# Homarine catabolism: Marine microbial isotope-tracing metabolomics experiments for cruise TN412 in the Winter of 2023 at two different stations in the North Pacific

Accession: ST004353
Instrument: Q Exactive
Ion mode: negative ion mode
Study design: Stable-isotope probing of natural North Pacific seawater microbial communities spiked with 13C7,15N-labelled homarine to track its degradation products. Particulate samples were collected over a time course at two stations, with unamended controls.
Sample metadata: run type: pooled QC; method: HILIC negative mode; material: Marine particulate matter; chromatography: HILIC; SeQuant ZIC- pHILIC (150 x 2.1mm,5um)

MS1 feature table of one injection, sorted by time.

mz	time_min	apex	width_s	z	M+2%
515.993	11.20	2.0e4	11	-	-
171.066	11.20	1.7e4	10	-	-
543.493	11.20	1.2e4	7	-	-
117.018	11.22	1.5e5	15	-	-
106.922	11.22	6.6e4	14	-	-
464.987	11.22	4.0e4	10	-	-
131.034	11.22	3.8e4	21	-	-
694.002	11.22	3.1e4	20	-	-
461.991	11.22	2.8e4	8	-	-
694.668	11.22	2.6e4	17	-	-
460.993	11.22	2.5e4	18	-	-
622.998	11.22	2.4e4	8	-	-
836.676	11.22	2.1e4	16	-	-
61.978	11.22	2.0e4	16	-	-
785.004	11.22	2.0e4	11	-	-
249.056	11.22	1.8e4	23	-	-
491.488	11.22	1.8e4	11	-	-
319.241	11.22	1.7e4	16	-	-
568.997	11.22	1.6e4	5	-	-
353.988	11.22	1.5e4	12	-	-
180.989	11.22	1.4e4	10	-	-
230.986	11.22	1.3e4	6	-	-
250.976	11.23	5.8e4	12	-	-
210.899	11.23	4.0e4	22	-	-
331.480	11.23	3.9e4	11	-	-
836.009	11.23	3.2e4	17	-	-
490.490	11.23	2.8e4	11	-	-
597.495	11.23	2.6e4	14	-	-
436.488	11.23	2.5e4	7	-	-
252.973	11.23	2.3e4	12	-	-
110.916	11.23	2.2e4	18	-	-
621.999	11.23	2.0e4	9	-	-
411.983	11.23	2.0e4	12	-	-
291.210	11.23	1.6e4	15	-	-
197.973	11.25	1.8e5	14	-	-
123.948	11.25	9.5e4	14	-	-
63.991	11.25	6.7e4	22	-	-
330.482	11.25	6.4e4	10	-	-
246.982	11.25	5.7e4	9	-	-
208.902	11.25	5.4e4	35	-	-
355.985	11.25	5.1e4	10	-	-
838.006	11.25	4.6e4	10	-	-
837.342	11.25	4.4e4	10	-	-
199.970	11.25	4.1e4	9	-	-
62.984	11.25	4.0e4	22	-	-
226.869	11.25	3.7e4	16	-	-
127.942	11.25	3.3e4	17	-	-
408.988	11.25	3.1e4	7	-	-
327.486	11.25	2.9e4	8	-	-
84.990	11.25	2.9e4	19	-	-
840.004	11.25	2.7e4	17	-	-
498.991	11.25	2.6e4	9	-	-
623.997	11.25	2.6e4	11	-	-
489.491	11.25	2.6e4	8	-	-
596.496	11.25	2.5e4	6	-	-
407.989	11.25	2.4e4	13	-	-
358.980	11.25	2.3e4	10	-	-
332.479	11.25	1.8e4	6	-	-
178.949	11.25	1.7e4	13	-	-
435.490	11.25	1.6e4	8	-	-
514.994	11.25	1.2e4	5	-	-
301.983	11.26	8.7e4	11	-	-
329.483	11.26	7.2e4	9	-	-
179.055	11.26	6.6e4	14	-	-
356.983	11.26	6.3e4	11	-	-
286.107	11.26	5.3e4	11	-	-
354.986	11.26	5.2e4	11	-	-
91.966	11.26	3.9e4	18	-	-
299.986	11.26	3.8e4	9	-	-
194.804	11.26	3.3e4	10	-	-
305.977	11.26	2.9e4	11	-	-
517.990	11.26	2.8e4	17	-	-
144.991	11.26	2.8e4	24	-	-
146.966	11.26	2.5e4	9	-	-
640.998	11.26	2.1e4	8	-	-
194.988	11.26	1.8e4	7	-	-
192.806	11.26	1.4e4	10	-	-
144.969	11.28	1.3e5	15	-	-
125.945	11.28	8.1e4	18	-	-
462.990	11.28	5.7e4	9	-	-
108.919	11.28	5.5e4	16	-	-
148.891	11.28	3.6e4	29	-	-
463.988	11.28	3.4e4	14	-	-
357.982	11.28	3.3e4	8	-	-
236.114	11.28	2.9e4	11	-	-
99.969	11.28	2.9e4	26	-	-
383.485	11.28	2.0e4	9	-	-
302.981	11.28	1.3e4	7	-	-
228.866	11.29	3.2e4	23	-	-
116.034	11.29	1.9e4	19	-	-
145.050	11.31	2.1e4	24	-	-
88.003	11.33	2.0e5	20	-	-
117.018	11.33	1.4e5	17	-	-
112.998	11.33	7.0e4	36	-	-
172.007	11.33	5.2e4	12	-	-
130.050	11.33	2.5e4	10	-	-
196.801	11.33	2.1e4	16	-	-
119.034	11.33	1.9e4	12	-	-
61.998	11.34	3.6e4	6	-	-
348.888	11.36	8.8e4	5	-	-
406.903	11.37	2.1e5	3	-	-
150.886	11.37	1.9e5	5	-	-
148.863	11.37	1.4e5	3	-	-
169.097	11.37	9.0e4	5	-	-
134.883	11.37	5.7e4	3	-	-
179.093	11.37	5.0e4	3	-	-
377.086	11.37	4.7e4	4	-	-
232.925	11.37	4.3e4	5	-	-
163.043	11.37	3.8e4	6	-	-
188.092	11.37	3.2e4	6	-	-
152.883	11.39	2.0e5	4	-	-
217.030	11.39	1.4e5	4	-	-
119.946	11.39	1.3e5	6	-	-
134.894	11.39	1.2e5	7	-	-
237.124	11.39	1.2e5	90	-	-
164.839	11.39	9.9e4	3	-	-
174.076	11.39	9.2e4	5	-	-
210.842	11.39	9.2e4	4	-	-
162.842	11.39	9.2e4	4	-	-
106.040	11.39	9.1e4	7	-	-
286.912	11.39	8.6e4	5	-	-
126.903	11.39	7.7e4	4	-	-
130.956	11.39	6.6e4	6	-	-
305.088	11.39	5.7e4	5	-	-
242.103	11.39	5.0e4	9	-	-
135.029	11.39	5.0e4	13	-	-
136.891	11.39	3.7e4	7	-	-
112.922	11.39	3.5e4	5	-	-
136.877	11.39	3.0e4	6	-	-
226.923	11.39	2.4e4	11	-	-
189.076	11.39	1.9e4	7	-	-
129.018	11.40	1.9e5	12	-	-
134.864	11.40	7.2e4	9	-	-
132.920	11.40	4.4e4	6	-	-
108.936	11.40	4.1e4	7	-	-
162.838	11.40	3.6e4	7	-	-
187.061	11.40	2.8e4	7	-	-
124.039	11.40	2.5e4	7	-	-
173.045	11.40	2.4e4	9	-	-
240.881	11.42	8.5e4	4	-	-
198.892	11.42	7.1e4	4	-	-
140.933	11.42	6.2e4	12	-	-
228.070	11.42	3.6e4	12	-	-
180.926	11.43	1.8e5	11	-	-
74.961	11.43	1.2e5	7	-	-
246.898	11.43	1.1e5	10	-	-
352.863	11.43	1.1e5	5	-	-
85.028	11.43	8.9e4	46	-	-
182.923	11.43	8.0e4	7	-	-
76.958	11.43	4.2e4	12	-	-
114.935	11.43	2.2e4	44	-	-
61.027	11.45	8.3e4	34	-	-
248.895	11.45	4.5e4	11	-	-
346.846	11.45	4.4e4	5	-	-
74.024	11.45	2.8e4	8	-	-
118.951	11.46	4.9e4	18	-	-
168.050	11.46	3.6e4	18	-	-
286.891	11.48	8.5e4	9	-	-
157.086	11.48	3.3e4	10	-	-
115.039	11.50	1.2e5	24	-	-
74.993	11.50	6.3e4	14	-	-
246.930	11.50	5.1e4	15	-	-
377.983	11.50	3.3e4	7	-	-
334.896	11.51	9.9e4	14	-	-
346.872	11.51	4.5e4	17	-	-
272.019	11.51	4.0e4	7	-	-
86.024	11.51	3.6e4	11	-	-
143.107	11.53	1.2e5	28	-	-
91.029	11.53	8.3e4	7	-	-
243.099	11.53	7.6e4	15	-	-
61.036	11.53	7.3e4	14	-	-
394.851	11.53	5.7e4	8	-	-
140.965	11.53	4.8e4	14	-	-
93.017	11.53	2.6e4	8	-	-
244.906	11.54	3.9e4	11	-	-
310.878	11.56	4.2e4	7	-	-
123.901	11.57	6.3e4	24	-	-
195.051	11.57	6.0e4	11	-	-
148.025	11.57	2.4e4	15	-	-
348.870	11.59	3.9e4	12	-	-
154.061	11.60	1.2e5	14	-	-
226.921	11.60	2.6e4	6	-	-
294.904	11.62	1.6e5	16	-	-
214.081	11.62	1.5e5	34	-	-
268.925	11.62	5.0e4	14	-	-
312.012	11.62	4.7e4	21	-	-
192.988	11.62	3.8e4	7	-	-
146.024	11.62	3.4e4	18	-	-
125.899	11.62	2.5e4	8	-	-
95.975	11.63	1.8e5	17	-	-
214.080	11.63	1.5e5	52	-	-
88.039	11.63	7.7e4	9	-	-
318.096	11.63	5.7e4	9	-	-
107.035	11.63	5.5e4	11	-	-
217.030	11.63	4.1e4	7	-	-
61.115	11.65	1.7e5	21	-	-
212.132	11.65	5.1e4	60	-	-
199.170	11.65	4.4e4	27	-	-
211.277	11.65	3.8e4	20	-	-
321.050	11.65	3.1e4	4	-	-
